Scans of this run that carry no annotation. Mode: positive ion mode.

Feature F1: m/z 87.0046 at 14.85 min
77.9988[562], 85.0046[645], 87.0039[999]

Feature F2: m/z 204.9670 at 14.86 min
114.9691[157], 131.9716[222], 160.0159[366], 169.0204[189], 172.0262[454], 175.0383[278], 181.0282[157], 183.0346[144], 185.0615[290], 192.0407[999]

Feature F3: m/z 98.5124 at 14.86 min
77.9986[40], 87.0044[999], 90.9494[83], 95.0129[33], 96.0097[801], 97.0106[41]

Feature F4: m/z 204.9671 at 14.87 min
114.9737[190], 128.9526[195], 146.9641[225], 169.0196[376], 180.9769[225], 181.9474[182], 185.0690[342], 192.0398[999], 192.9753[337], 204.9645[242]

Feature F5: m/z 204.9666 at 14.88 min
114.9694[441], 131.9745[335], 160.0187[543], 172.0262[758], 181.0316[228], 185.0645[390], 186.9571[335], 192.0372[999], 193.0409[251], 204.9697[302]

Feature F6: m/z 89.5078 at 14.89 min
77.9994[52], 86.0070[65], 87.0045[999]

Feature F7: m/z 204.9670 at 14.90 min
128.0613[158], 128.9547[244], 157.0674[180], 160.0172[470], 172.0292[590], 181.1873[131], 185.0595[210], 186.9541[315], 192.0396[999], 204.9657[417]

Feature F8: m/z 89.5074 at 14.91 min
77.9983[49], 86.0067[57], 87.0048[999]

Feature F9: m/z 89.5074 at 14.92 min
77.9983[37], 86.0062[60], 87.0042[999]

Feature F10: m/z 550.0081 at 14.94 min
115.9597[265], 133.9694[328], 166.9422[110], 485.0891[104], 525.9927[136], 526.9930[999], 527.4960[261], 527.9910[170], 538.5060[255], 539.4767[97]

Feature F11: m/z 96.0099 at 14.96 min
77.9988[49], 82.9966[46], 86.0075[67], 87.0052[999], 90.9490[103], 91.9455[41], 96.0096[527]

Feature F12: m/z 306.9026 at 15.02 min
111.8687[179], 113.8787[118], 173.8692[129], 191.8882[129], 215.8963[144], 235.8658[308], 253.8816[999], 276.8970[403], 281.8777[270], 282.8853[171]

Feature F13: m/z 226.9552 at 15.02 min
91.0538[216], 105.9339[267], 145.9303[415], 161.9465[184], 163.9407[793], 175.0383[318], 181.9508[999], 186.9545[584], 187.0393[174], 204.9704[417]

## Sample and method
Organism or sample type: Citrus sinensis
MS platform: maXis 4G
Preparation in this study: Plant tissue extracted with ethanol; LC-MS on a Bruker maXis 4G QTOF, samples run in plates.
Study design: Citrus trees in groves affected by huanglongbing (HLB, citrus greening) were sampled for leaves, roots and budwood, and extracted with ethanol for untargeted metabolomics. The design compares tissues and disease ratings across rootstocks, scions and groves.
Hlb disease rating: 3.5
Genotype: rootstock: Swingle
Material: Roots
Strain: Hamlin
Health: Sick
Dataset: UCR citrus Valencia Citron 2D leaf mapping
